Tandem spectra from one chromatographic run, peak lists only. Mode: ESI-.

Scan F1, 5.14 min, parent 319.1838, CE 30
201.1241 100
59.0150 43
183.1114 20
74.0273 12
245.1515 10
157.1329 5
61.9929 2
139.0647 2

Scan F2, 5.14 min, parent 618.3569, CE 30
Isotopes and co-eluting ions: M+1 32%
618.3499 100
375.2259 22
61.9901 12

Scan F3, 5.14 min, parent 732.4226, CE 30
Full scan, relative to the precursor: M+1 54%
732.4280 100
732.3510 21
732.3906 6

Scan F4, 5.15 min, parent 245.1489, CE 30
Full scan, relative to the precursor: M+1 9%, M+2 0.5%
74.0247 100
116.9513 75
61.9901 37
41.9974 30

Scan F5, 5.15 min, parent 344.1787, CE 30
309.1281 100
59.0144 70
309.1527 60
150.0383 21

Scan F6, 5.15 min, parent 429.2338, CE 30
61.9887 100
394.1823 7
323.1522 6
411.2149 3

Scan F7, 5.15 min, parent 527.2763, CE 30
483.2596 100
227.1159 5

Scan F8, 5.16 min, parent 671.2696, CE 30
265.1479 100
265.1360 35

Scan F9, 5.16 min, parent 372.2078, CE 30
130.0873 100

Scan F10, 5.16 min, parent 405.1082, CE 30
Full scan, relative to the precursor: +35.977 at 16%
111.0184 100
110.6726 4

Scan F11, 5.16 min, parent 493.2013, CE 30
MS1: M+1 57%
463.1858 100
275.1014 19
463.1654 17
347.1461 7

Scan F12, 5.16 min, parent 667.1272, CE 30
605.0031 100

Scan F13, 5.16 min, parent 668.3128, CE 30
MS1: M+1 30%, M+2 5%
668.3206 100
666.1956 1
338.1552 1

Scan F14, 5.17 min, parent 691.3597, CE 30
691.3510 100
668.3198 74
668.2926 49
61.9895 34

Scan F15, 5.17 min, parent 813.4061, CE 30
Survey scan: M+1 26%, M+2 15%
813.4213 100

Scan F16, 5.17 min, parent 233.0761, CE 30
154.9484 100
136.9396 26
74.0278 13

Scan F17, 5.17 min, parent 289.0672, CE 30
101.0216 100

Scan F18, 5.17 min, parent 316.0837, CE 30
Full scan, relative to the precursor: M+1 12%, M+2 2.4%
61.9883 100
159.0961 2

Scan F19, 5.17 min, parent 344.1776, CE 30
59.0122 100
100.9743 78

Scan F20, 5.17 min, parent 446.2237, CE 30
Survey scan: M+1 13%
372.1804 100

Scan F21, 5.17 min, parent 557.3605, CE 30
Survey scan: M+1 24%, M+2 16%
513.3350 100
557.3681 5

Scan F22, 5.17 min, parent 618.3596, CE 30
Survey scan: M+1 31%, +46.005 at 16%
618.3549 100
530.2676 4

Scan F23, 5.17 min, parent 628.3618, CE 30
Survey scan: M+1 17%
628.3585 100
443.2570 58
515.2952 34
584.3957 8
598.3071 6
584.3669 4
142.0479 4

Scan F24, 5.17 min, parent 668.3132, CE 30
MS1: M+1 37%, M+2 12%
668.3195 100
668.1278 1
668.3819 1
668.4031 1
668.6264 1

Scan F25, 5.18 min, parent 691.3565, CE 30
628.3752 100
668.3217 76
691.3530 50
61.9882 14

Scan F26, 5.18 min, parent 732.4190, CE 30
732.4255 100
732.3904 10

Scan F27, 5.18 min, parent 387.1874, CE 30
357.1835 100
180.1146 24
283.1811 22
59.0129 10
282.9379 7

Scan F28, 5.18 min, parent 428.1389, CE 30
134.0505 100

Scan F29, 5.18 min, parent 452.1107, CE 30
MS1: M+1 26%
94.0292 100
422.1532 37
337.1436 22
223.1080 18
127.0506 14
293.1668 10
209.0914 9
144.0678 7

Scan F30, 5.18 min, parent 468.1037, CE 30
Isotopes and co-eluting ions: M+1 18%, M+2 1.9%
61.9884 100
242.1443 52
114.0558 18

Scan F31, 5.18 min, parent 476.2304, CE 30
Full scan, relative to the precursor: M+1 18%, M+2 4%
372.1901 100
402.1975 99
432.2090 83
476.2275 56
446.2273 34
384.1804 29
315.1595 25
375.1890 25
458.2375 16
354.2134 10

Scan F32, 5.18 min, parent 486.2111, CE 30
486.2114 100
442.1758 48
442.1891 48
456.2780 32

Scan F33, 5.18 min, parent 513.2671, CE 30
513.3423 100
513.2669 32
513.3680 24
513.3117 12

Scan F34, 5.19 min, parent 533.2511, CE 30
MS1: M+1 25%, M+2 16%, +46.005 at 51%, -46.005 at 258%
533.2542 100
489.2235 54
471.2470 17
489.2519 6

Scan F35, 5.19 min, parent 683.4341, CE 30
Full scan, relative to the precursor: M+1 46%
683.4397 100
665.2629 6
639.2698 3

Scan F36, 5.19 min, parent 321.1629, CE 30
74.0253 100
61.0009 45
59.0116 45

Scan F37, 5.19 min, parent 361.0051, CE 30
198.9614 100
301.1580 27
59.0159 24
60.9970 18
44.9984 11
155.0842 10

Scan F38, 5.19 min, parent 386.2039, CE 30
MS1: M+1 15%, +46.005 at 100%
142.9885 100
88.0376 52
61.9907 22

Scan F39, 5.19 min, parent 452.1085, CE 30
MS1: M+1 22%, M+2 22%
94.0313 100
171.0798 5
165.1016 5

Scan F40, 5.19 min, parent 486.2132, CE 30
442.1980 100
442.2373 78
412.1762 54
442.2245 33
227.1463 32
216.1030 31
338.1402 29

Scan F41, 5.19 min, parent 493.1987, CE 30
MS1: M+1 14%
463.1927 100
493.1935 22
475.2094 16

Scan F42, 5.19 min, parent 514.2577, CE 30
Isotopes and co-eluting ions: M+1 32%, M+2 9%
514.2622 100
272.1339 5
329.1804 5
386.1850 4
342.2063 1

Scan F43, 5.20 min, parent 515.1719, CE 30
515.1782 100
455.1216 35
471.2059 28
253.0908 18
485.2205 16
272.1389 6

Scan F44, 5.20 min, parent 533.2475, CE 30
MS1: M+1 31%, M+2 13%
533.2506 100
489.2265 69
445.2053 58
489.2659 54
312.1296 12
445.1760 7

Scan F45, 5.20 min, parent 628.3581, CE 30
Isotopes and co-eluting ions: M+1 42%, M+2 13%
443.2580 100
584.3737 41
598.3197 29
515.3173 15
444.2779 14

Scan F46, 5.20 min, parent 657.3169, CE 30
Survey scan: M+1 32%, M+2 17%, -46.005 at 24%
657.3221 100
613.2994 26

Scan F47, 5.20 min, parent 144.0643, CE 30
41.9983 100

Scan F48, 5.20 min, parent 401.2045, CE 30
61.9929 100
59.0149 98

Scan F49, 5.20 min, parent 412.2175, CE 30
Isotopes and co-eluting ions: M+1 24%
144.0703 100
114.0558 47

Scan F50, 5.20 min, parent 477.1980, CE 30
373.1812 100
260.1413 70
372.1973 44
154.0148 36
61.9887 18
433.2215 12

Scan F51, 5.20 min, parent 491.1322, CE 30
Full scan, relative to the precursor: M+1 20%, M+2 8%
61.9883 100

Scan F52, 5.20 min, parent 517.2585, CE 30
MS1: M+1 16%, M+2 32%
473.2214 100
429.2110 34
517.2590 25

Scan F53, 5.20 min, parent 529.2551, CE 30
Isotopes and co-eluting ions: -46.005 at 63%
499.2616 100
485.2745 62
511.2319 51
499.2114 50

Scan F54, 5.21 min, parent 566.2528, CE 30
566.2574 100
534.2344 78
323.0011 29
516.2120 22

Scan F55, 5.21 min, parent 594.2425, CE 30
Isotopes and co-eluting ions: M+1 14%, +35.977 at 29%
594.2445 100
550.2363 15
576.2465 12
564.2117 8
564.2367 4

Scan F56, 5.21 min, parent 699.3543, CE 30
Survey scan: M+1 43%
699.3704 100
699.3396 41
699.4224 35

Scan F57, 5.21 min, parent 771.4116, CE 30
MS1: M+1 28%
727.4001 100

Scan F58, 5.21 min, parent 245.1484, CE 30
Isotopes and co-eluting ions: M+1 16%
116.9491 100

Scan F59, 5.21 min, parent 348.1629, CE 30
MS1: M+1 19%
233.1031 100
233.1197 80

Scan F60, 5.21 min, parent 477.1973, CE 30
260.1456 100
403.2056 16

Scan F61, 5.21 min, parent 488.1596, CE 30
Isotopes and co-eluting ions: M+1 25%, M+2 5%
134.0453 100
444.2423 16

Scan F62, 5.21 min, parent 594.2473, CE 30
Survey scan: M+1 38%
594.2479 100
564.2134 10
550.2190 8
388.9601 6
564.2484 3
559.2195 3

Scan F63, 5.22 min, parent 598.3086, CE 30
554.3124 100
358.1582 54
554.2839 53
300.1713 10

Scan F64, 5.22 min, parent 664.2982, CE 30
646.2714 100
628.3779 79

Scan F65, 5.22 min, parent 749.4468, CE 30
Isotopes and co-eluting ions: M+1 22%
59.0149 100

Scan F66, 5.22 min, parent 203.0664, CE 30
59.0152 100
73.0302 41

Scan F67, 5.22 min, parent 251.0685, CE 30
251.0654 100
136.9902 16
61.9901 14
57.0368 7

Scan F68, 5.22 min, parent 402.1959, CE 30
358.1631 100
372.2011 47
61.9880 46
142.0602 15
158.9535 10
130.0600 5

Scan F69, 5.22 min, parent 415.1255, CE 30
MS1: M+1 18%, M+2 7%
197.0859 100
237.0828 35
139.0336 17
223.0645 14
113.0177 13
126.0283 12
365.0895 9
182.0619 8
397.1278 8
241.0681 8

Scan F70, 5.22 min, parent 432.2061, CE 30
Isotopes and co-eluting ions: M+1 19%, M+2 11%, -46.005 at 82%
372.1889 100
59.0159 40

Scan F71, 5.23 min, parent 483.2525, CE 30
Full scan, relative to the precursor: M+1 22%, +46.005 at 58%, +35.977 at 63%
483.2457 100

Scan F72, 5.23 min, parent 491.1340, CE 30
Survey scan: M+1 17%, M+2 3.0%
61.9895 100
61.8005 4
45.9946 3

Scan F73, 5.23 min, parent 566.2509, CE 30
534.2290 100
516.2101 30
516.2427 13

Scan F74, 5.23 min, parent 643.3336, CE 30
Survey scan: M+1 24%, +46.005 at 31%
643.3379 100
643.3027 56
643.4568 17

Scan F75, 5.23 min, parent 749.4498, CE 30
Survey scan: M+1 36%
749.4470 100
749.4727 19
749.3984 17

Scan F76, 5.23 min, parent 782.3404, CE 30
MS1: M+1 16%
782.3463 100
694.3303 27
764.3575 20
722.3358 17
694.3602 17
710.3157 13
694.3077 8
746.2823 6

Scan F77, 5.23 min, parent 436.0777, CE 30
111.0093 100

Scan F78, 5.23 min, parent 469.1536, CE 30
61.9879 100

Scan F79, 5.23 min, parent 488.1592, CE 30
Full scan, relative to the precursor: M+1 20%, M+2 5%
134.0457 100
428.1437 5

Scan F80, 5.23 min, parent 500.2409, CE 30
415.1299 100
128.0370 19

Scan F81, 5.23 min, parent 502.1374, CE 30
340.9067 100
72.9925 56

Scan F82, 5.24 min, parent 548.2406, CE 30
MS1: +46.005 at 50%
485.2481 100
61.9884 43
530.2281 21
485.2376 20
61.9919 7

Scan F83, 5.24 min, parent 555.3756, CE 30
555.3787 100
385.1526 19
257.1994 18
116.0698 4

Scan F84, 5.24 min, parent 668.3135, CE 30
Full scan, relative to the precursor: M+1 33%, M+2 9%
668.3181 100
666.1980 1
403.1941 1

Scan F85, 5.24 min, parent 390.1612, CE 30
59.0165 100
130.0864 59

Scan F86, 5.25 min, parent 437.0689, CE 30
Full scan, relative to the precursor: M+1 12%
145.0110 100
437.0649 27
99.0054 25
173.0019 22
111.0067 20
112.9879 18
231.0417 13
84.9958 12
154.9942 11
198.9498 6

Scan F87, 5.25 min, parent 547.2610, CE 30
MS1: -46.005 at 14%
547.2546 100
473.2153 49
517.2653 23
503.2326 23

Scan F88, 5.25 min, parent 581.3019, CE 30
581.2870 100
581.3168 24
581.3832 22
581.3409 16
581.2293 16

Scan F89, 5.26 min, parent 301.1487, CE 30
201.0236 100
159.0075 89
88.0392 88
216.9239 69
156.9254 59
59.0151 54
43.0000 31

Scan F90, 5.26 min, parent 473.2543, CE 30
429.2307 100
128.0374 20
116.9324 14
59.0148 13

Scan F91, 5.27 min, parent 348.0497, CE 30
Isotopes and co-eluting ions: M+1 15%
271.0034 100
193.0364 67
190.0487 63
167.0538 33
208.0626 26
120.9736 22
176.0315 20
61.9885 20
150.0526 19
123.0608 17

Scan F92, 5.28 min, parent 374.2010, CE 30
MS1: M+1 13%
227.1376 100
344.1927 90
144.1113 61
61.9871 47
270.1770 36
230.1297 27
222.1511 26
174.1230 26
104.0338 23
288.1881 23

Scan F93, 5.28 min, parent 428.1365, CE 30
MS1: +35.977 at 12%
134.0466 100
145.0954 4
384.3026 3
366.1752 3

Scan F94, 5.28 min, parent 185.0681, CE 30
56.9976 100

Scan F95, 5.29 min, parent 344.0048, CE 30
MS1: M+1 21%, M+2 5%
165.0441 100
178.0497 87
262.9667 84
180.0630 78
99.9234 71
282.0108 65
98.0263 64
100.9350 59
307.9757 46
282.0261 44

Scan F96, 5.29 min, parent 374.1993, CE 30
270.1835 100
186.1398 59
74.0269 34
327.1693 31
144.1064 31
86.0261 24
344.1813 24
142.0979 21
59.0113 20
61.9854 17

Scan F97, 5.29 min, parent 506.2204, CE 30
342.0386 100
261.0723 44

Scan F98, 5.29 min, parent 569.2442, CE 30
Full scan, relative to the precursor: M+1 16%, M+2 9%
569.2507 100
281.1254 2
281.1384 2

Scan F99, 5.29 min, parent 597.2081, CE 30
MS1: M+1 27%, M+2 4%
244.0828 100
150.0556 3

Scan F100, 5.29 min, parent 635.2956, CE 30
635.3018 100

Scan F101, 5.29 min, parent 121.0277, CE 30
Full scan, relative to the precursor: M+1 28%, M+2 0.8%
61.0202 100
59.0152 80
92.0266 22

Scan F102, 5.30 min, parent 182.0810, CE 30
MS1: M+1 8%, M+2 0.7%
41.9987 100

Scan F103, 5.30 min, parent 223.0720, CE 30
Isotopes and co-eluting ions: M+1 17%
100.9749 100
179.0839 67

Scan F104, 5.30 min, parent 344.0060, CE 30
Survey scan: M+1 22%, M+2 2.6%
263.9975 100
100.9331 79
307.9900 48
248.9750 46
242.0643 34
236.9716 33
282.0049 30
128.9270 29
230.9655 25
218.9603 21

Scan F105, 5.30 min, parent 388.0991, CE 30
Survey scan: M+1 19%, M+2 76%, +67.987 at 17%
142.0510 100
83.0144 15

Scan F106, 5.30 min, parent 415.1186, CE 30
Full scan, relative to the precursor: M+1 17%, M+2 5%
61.9888 100
197.0881 7
222.0624 4
237.0904 4
166.0875 2

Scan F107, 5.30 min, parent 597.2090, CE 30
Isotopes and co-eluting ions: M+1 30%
244.0827 100
150.0578 4

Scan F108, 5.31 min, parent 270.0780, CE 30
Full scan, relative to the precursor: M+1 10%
164.0644 100
149.0463 95
124.0746 22

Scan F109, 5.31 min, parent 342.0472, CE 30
264.0292 100
210.0012 89
167.0608 80
246.9850 65
216.9733 60
99.0131 41

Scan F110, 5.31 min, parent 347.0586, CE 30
248.9716 100
193.0335 59
271.0134 17

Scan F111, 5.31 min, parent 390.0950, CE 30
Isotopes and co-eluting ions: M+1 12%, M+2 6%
211.0673 100
270.0692 81
257.0956 47
234.0684 45
149.0484 36
208.0606 28
193.0511 27
59.0164 23
43.0005 6

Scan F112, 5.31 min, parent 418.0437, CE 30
244.0800 100
150.0556 36
168.0681 14
226.0657 13
185.0685 11
374.1630 7
167.0514 6
167.0588 5
110.0599 4
200.0924 3

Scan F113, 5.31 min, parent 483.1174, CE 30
224.0477 100

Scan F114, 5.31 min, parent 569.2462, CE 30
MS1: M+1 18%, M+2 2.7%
569.2465 100
244.0844 3
281.1388 2
244.0722 1
216.0544 1

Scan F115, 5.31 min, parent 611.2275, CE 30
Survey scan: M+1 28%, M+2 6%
244.0816 100
150.0573 3
167.0559 2

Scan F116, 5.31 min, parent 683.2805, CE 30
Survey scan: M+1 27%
595.2686 100
683.2860 62
665.2928 17
244.0836 3

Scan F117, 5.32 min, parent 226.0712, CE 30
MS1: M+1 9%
150.0527 100

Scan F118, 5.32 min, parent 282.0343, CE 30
166.0457 100
167.0848 20

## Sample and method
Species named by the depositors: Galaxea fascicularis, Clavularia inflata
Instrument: ABI Sciex 6600 TripleTOF
Method: HILIC, negative mode
Material: whole coral holobiont
Time: 72 h
Treatment: heat stress (33 °C)
This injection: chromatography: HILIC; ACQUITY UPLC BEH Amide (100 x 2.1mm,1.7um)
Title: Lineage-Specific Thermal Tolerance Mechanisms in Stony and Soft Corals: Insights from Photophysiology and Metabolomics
